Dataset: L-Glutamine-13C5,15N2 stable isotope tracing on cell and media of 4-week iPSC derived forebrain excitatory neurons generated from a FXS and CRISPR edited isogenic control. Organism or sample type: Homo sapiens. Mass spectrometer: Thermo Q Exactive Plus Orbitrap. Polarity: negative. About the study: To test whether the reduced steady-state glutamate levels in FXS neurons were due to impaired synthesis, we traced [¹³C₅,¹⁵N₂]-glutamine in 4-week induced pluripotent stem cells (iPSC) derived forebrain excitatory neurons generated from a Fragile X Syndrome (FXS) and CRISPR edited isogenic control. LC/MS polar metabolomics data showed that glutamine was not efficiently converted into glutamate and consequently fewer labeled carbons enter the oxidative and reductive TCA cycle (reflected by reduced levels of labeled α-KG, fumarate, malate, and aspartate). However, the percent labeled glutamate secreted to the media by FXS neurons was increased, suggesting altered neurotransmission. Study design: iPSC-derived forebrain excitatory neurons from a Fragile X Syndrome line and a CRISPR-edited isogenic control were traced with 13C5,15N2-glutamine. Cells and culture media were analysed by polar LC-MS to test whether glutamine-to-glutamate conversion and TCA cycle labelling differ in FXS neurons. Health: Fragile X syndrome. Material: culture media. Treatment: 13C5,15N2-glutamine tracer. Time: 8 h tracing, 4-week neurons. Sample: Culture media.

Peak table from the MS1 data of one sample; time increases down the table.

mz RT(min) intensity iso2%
106.036 0.11 2.5e5 -
106.045 0.13 1.0e5 -
132.030 0.16 1.3e5 -
162.041 0.16 9.7e4 -
106.048 0.18 2.8e5 -
125.054 0.18 1.3e5 -
211.081 0.18 1.2e5 -
112.003 0.18 1.1e5 -
203.076 0.18 1.1e5 -
192.052 0.18 1.0e5 -
238.093 0.18 9.6e4 -
106.044 0.20 3.0e5 -
72.992 0.20 1.4e5 -
129.030 0.20 1.1e5 -
108.027 0.20 1.1e5 -
121.028 0.23 3.4e5 -
143.082 0.23 9.9e4 -
112.998 0.25 1.0e5 -
174.086 0.28 1.6e5 -
211.081 0.30 1.4e5 -
188.065 0.30 1.3e5 -
165.066 0.30 1.3e5 -
153.077 0.30 1.1e5 -
172.087 0.30 1.1e5 -
228.100 0.30 1.1e5 -
279.111 0.30 1.0e5 -
121.028 0.35 2.9e5 -
134.046 0.40 3.7e5 -
139.014 0.40 2.0e5 -
106.029 0.40 2.0e5 -
132.029 0.40 1.9e5 -
207.052 0.40 1.7e5 -
96.019 0.40 1.7e5 -
151.025 0.40 1.7e5 -
127.014 0.40 1.6e5 -
171.102 0.40 1.6e5 -
82.048 0.40 1.5e5 -
72.008 0.40 1.5e5 -
129.029 0.40 1.4e5 -
252.089 0.40 1.4e5 -
